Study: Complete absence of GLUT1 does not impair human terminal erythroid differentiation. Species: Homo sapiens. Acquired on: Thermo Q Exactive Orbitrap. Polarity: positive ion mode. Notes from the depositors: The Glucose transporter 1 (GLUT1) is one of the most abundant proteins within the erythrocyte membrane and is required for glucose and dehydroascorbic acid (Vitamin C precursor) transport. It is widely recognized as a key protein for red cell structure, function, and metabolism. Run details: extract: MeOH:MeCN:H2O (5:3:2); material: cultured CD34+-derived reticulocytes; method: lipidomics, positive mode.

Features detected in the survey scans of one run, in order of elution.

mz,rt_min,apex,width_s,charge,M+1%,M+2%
982.279,2.23,2.2e4,12,-,-,-
285.242,2.23,2.2e4,8,-,-,-
159.042,2.23,2.0e4,12,-,-,-
233.054,2.23,1.9e4,7,-,-,-
197.022,2.23,1.9e4,5,-,-,-
876.595,2.25,1.5e5,14,1,61,-
399.326,2.25,1.4e5,10,1,27,-
270.279,2.25,1.0e5,4,-,-,-
874.580,2.25,9.0e4,21,1,51,-
786.491,2.25,8.0e4,13,1,44,-
340.394,2.25,6.8e4,7,-,-,-
872.564,2.25,5.2e4,31,1,56,-
718.502,2.25,4.9e4,5,-,-,-
385.234,2.25,4.7e4,8,-,-,-
902.611,2.25,4.4e4,10,1,59,-
421.306,2.25,4.4e4,8,-,-,-
826.522,2.25,3.0e4,10,-,-,-
325.310,2.25,2.9e4,13,-,-,-
854.553,2.25,2.8e4,16,-,-,-
842.553,2.25,2.8e4,10,-,-,-
136.062,2.25,2.0e4,13,-,-,-
646.444,2.27,1.3e5,4,-,-,-
856.569,2.27,1.0e5,25,-,-,-
620.429,2.27,1.0e5,5,-,-,-
774.526,2.27,8.4e4,14,1,47,-
832.531,2.27,7.4e4,20,1,39,-
228.196,2.27,5.9e4,8,-,-,-
834.546,2.27,4.8e4,12,1,40,-
812.506,2.27,4.3e4,20,-,-,-
830.516,2.27,4.3e4,18,-,-,-
985.235,2.27,2.5e4,9,-,-,-
394.353,2.27,2.1e4,9,-,-,-
395.388,2.29,9.0e4,4,-,-,-
429.089,2.29,6.9e4,5,-,-,-
314.342,2.29,6.8e4,7,-,-,-
842.518,2.29,5.3e4,13,-,-,-
209.154,2.29,3.8e4,44,-,-,-
904.626,2.29,3.6e4,14,-,-,-
185.117,2.29,2.2e4,18,-,-,-
828.567,2.31,1.2e5,4,-,-,-
863.619,2.31,4.5e4,10,-,-,-
134.118,2.31,3.4e4,143,-,-,-
377.268,2.31,3.4e4,5,-,-,-
176.983,2.31,2.9e4,21,-,-,-
531.329,2.31,2.9e4,9,-,-,-
213.185,2.31,2.7e4,17,-,-,-
770.496,2.33,9.9e4,14,-,-,-
848.609,2.33,7.2e4,8,-,-,-
748.512,2.33,6.4e4,7,-,-,-
819.556,2.33,2.7e4,12,-,-,-
283.175,2.33,2.4e4,17,-,-,-
220.028,2.33,2.4e4,16,-,-,-
229.144,2.33,2.3e4,14,-,-,-
341.305,2.36,1.2e5,14,-,-,-
846.589,2.36,9.0e4,10,1,57,-
483.272,2.36,7.4e4,7,-,-,-
441.224,2.36,6.6e4,29,-,-,-
381.167,2.36,5.6e4,7,-,-,-
249.185,2.36,5.0e4,33,-,-,-
389.228,2.36,4.1e4,49,-,-,-
399.228,2.36,4.0e4,9,-,-,-
405.259,2.36,2.7e4,22,-,-,-
533.344,2.36,2.6e4,7,-,-,-
503.296,2.36,2.6e4,13,-,-,-
397.141,2.36,2.3e4,9,-,-,-
345.202,2.36,2.3e4,8,-,-,-
158.154,2.36,2.2e4,17,-,-,-
857.573,2.38,7.0e4,20,-,-,-
459.305,2.38,7.0e4,5,-,-,-
796.511,2.38,5.6e4,16,-,-,-
882.584,2.38,4.3e4,14,-,-,-
744.517,2.38,4.0e4,9,-,-,-
463.301,2.38,3.1e4,20,-,-,-
421.255,2.38,3.0e4,24,-,-,-
870.547,2.38,2.9e4,17,-,-,-
251.185,2.38,2.8e4,22,-,-,-
547.323,2.38,2.4e4,7,-,-,-
204.113,2.38,2.2e4,20,-,-,-
816.537,2.40,1.5e5,23,1,40,-
634.444,2.40,4.3e4,7,-,-,-
399.326,2.42,1.5e5,8,-,-,-
772.512,2.42,1.4e5,16,-,-,-
336.326,2.42,1.3e5,5,-,-,-
814.521,2.42,1.1e5,8,1,42,-
1011.650,2.42,1.0e5,8,1,55,-
748.548,2.42,4.9e4,10,-,-,-
581.525,2.42,4.8e4,9,-,-,-
190.050,2.44,1.5e5,4,-,-,-
786.527,2.44,1.3e5,6,-,-,-
139.039,2.44,1.2e5,5,-,-,-
728.521,2.44,1.1e5,6,-,-,-
746.532,2.44,1.1e5,5,-,-,-
843.657,2.44,9.6e4,5,-,-,-
884.600,2.44,7.0e4,14,-,-,-
730.537,2.44,6.3e4,10,-,-,-
806.583,2.44,5.4e4,9,-,-,-
888.630,2.44,5.0e4,9,-,-,-
866.588,2.44,4.8e4,8,-,-,-
850.520,2.44,4.3e4,8,-,-,-
183.078,2.44,3.6e4,142,-,-,-
